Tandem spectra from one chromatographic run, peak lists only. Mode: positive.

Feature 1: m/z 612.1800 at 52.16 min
Intense (30-100%): 355.043 356.109 357.107 | Faint (0-10%): 221.104 281.034 283.101 373.117 579.200 593.528 594.609 595.459

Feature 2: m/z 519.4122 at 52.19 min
Intense (30-100%): 501.499 | Moderate (10-30%): 387.263 445.302 461.361 | Faint (0-10%): 123.076 253.134 281.184 329.193 332.277 361.352 407.393 443.508 457.661 458.893 460.528 463.538 475.484 477.662 483.474 502.389 503.195 510.353

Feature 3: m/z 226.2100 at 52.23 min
Intense (30-100%): 166.145 167.202 | Moderate (10-30%): 141.061 150.132 208.158 209.250 | Faint (0-10%): 136.145 151.111 168.165 169.219 184.124

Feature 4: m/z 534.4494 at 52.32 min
Intense (30-100%): 516.514 517.507 | Moderate (10-30%): 356.410 447.425 475.534 476.696 488.983 499.438 525.609 | Faint (0-10%): 184.131 283.076 326.791 347.240 348.388 415.250 433.354 445.359 446.357 490.459 498.560 502.750 528.450

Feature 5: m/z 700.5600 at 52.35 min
Intense (30-100%): 682.676 | Moderate (10-30%): 520.603 683.618 | Faint (0-10%): 538.561 602.643

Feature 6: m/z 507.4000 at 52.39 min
Intense (30-100%): 489.504 | Moderate (10-30%): 447.455 448.484 | Faint (0-10%): 165.180 224.849 252.994 357.165 403.331 419.370 433.435 445.505 449.403 451.502 461.556 462.440 463.381 471.507 477.480 490.482 498.810

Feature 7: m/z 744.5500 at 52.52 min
Intense (30-100%): 184.087 685.591 | Faint (0-10%): 603.713 684.812 686.558 701.691 726.821 727.756

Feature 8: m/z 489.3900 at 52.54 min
Intense (30-100%): 141.147 289.200 307.249 431.410 471.436 | Moderate (10-30%): 99.131 113.141 127.073 183.139 317.245 328.362 331.284 401.153 429.448 453.363 472.414 480.849 | Faint (0-10%): 149.069 303.050 418.352 433.236 445.446

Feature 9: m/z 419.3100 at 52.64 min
Intense (30-100%): 127.097 275.090 293.180 | Moderate (10-30%): 149.016 401.417 | Faint (0-10%): 71.074 261.199 289.147

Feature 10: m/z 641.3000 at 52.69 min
Intense (30-100%): 267.206 624.331 | Moderate (10-30%): 339.984 623.676 | Faint (0-10%): 249.272 622.698

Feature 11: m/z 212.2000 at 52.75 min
Intense (30-100%): 141.136 170.212 194.160 195.177 | Moderate (10-30%): 123.053 148.192 176.208 195.831 | Faint (0-10%): 108.149 110.145 122.086 124.165 128.155 137.064 140.187 142.130 168.167 179.139 208.014

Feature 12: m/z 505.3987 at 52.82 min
Intense (30-100%): 487.465 488.469 | Moderate (10-30%): 281.156 282.263 417.195 428.381 446.288 469.527 | Faint (0-10%): 283.151 297.260 319.359 345.270 357.241 375.267 423.306 424.259 442.513 447.673 449.420 470.487 475.721 496.556

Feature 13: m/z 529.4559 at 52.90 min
Intense (30-100%): 511.480 | Moderate (10-30%): 417.427 441.447 445.311 469.425 471.256 473.419 493.557 512.439 521.090 | Faint (0-10%): 256.249 283.282 311.250 335.338 339.388 397.318 399.482 435.251 455.345 499.826 501.590 520.260

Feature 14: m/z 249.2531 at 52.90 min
Intense (30-100%): 118.122 132.138

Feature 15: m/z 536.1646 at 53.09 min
Intense (30-100%): 149.044 281.050 299.061 415.035 | Moderate (10-30%): 167.055 221.083 344.975 359.028 | Faint (0-10%): 223.063 225.042 239.094 326.965 341.017

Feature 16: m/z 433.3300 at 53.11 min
Intense (30-100%): 98.984 210.949 | Moderate (10-30%): 149.023 208.952 | Faint (0-10%): 212.947 320.919 322.915

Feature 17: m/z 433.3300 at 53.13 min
Intense (30-100%): 127.129 141.111 275.139 289.126 320.983 322.994 | Moderate (10-30%): 149.014 293.308 307.228 415.430 416.441 | Faint (0-10%): 209.034 211.049 273.844 276.012 319.127 322.073 345.201 375.340

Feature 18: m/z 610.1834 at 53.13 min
Intense (30-100%): 149.044 221.083 239.094 285.009 299.061 355.069 | Moderate (10-30%): 167.055 281.050 296.330 297.333 344.975 353.396 400.983 418.994 591.661 | Faint (0-10%): 225.042 266.998 268.977 326.964 352.392 359.028 415.035

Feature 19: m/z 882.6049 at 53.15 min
Intense (30-100%): 184.073 | Moderate (10-30%): 146.981 305.980 795.485 | Faint (0-10%): 106.893 152.053 162.955 299.316 310.193 416.442 437.970 576.504 598.488 690.114 696.330 722.496 738.452 758.849 781.551 824.469

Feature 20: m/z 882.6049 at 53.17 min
Intense (30-100%): 781.651 795.651 797.766 864.814 | Moderate (10-30%): 627.449 754.786 780.832 822.826 823.653 | Faint (0-10%): 476.280 478.493 578.471 592.741 619.752 625.996 654.031 660.609 739.739 824.660 845.271 859.719 865.778

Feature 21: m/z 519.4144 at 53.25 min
Intense (30-100%): 262.252 263.255 | Moderate (10-30%): 109.101 250.252 280.263 281.266 | Faint (0-10%): 95.085 97.101 123.116 137.132 151.147 251.255

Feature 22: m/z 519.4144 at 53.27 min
Intense (30-100%): 501.572 | Moderate (10-30%): 263.315 | Faint (0-10%): 151.169 257.318 281.306 425.406 459.435 461.459 487.668 489.497 500.708 502.485 503.351

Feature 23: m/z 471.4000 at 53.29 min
Intense (30-100%): 135.031 359.315 453.410 454.486 | Moderate (10-30%): 247.160 387.235 | Faint (0-10%): 330.295 339.249 341.329 383.273 397.226 411.326 413.325 429.385 435.721 442.178 462.651

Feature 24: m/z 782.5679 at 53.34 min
Intense (30-100%): 184.090 | Moderate (10-30%): 722.625 723.621 | Faint (0-10%): 598.735 599.645

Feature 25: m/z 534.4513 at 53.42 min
Intense (30-100%): 476.551 516.680 517.410 | Moderate (10-30%): 404.402 447.407 474.500 475.818 477.568 488.514 498.442 516.032 525.719 | Faint (0-10%): 329.311 385.453 457.448 458.533 461.487 479.400 489.557 499.423 500.393 504.617

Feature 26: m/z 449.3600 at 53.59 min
Intense (30-100%): 141.068 142.133 289.216 290.226 291.171 309.326 431.416 | Moderate (10-30%): 86.062 143.127 225.278 239.272 253.272 267.295 281.332 295.267 308.305 351.391 365.402 393.471 403.438 413.509 433.192

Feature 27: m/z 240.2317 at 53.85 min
Intense (30-100%): 181.219 | Moderate (10-30%): 222.231 223.194 | Faint (0-10%): 136.111 138.073 141.114 169.167 180.225

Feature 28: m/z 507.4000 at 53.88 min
Intense (30-100%): 489.459 | Moderate (10-30%): 447.246 448.416 449.393 451.517 462.439 471.458 490.512 | Faint (0-10%): 223.052 225.089 241.131 253.089 267.280 271.163 283.228 357.259 387.319 433.390 459.342 463.465 477.260 499.173

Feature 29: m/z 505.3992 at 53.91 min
Intense (30-100%): 283.131 355.191 487.450 | Moderate (10-30%): 197.097 221.136 263.313 281.113 343.189 385.327 417.294 445.403 447.349 488.486 | Faint (0-10%): 207.263 210.159 339.117 357.216 373.298 393.366 415.164 451.223 475.495

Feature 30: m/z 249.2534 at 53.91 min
Intense (30-100%): 118.122 132.138

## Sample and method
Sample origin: Homo sapiens
MS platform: LTQ Orbitrap Velos
Study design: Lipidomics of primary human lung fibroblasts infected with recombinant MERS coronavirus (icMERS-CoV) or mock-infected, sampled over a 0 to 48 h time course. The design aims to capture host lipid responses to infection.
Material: primary lung fibroblasts
Treatment: icMERS-CoV infection
Method: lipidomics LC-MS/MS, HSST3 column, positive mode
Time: 36 h
Dataset: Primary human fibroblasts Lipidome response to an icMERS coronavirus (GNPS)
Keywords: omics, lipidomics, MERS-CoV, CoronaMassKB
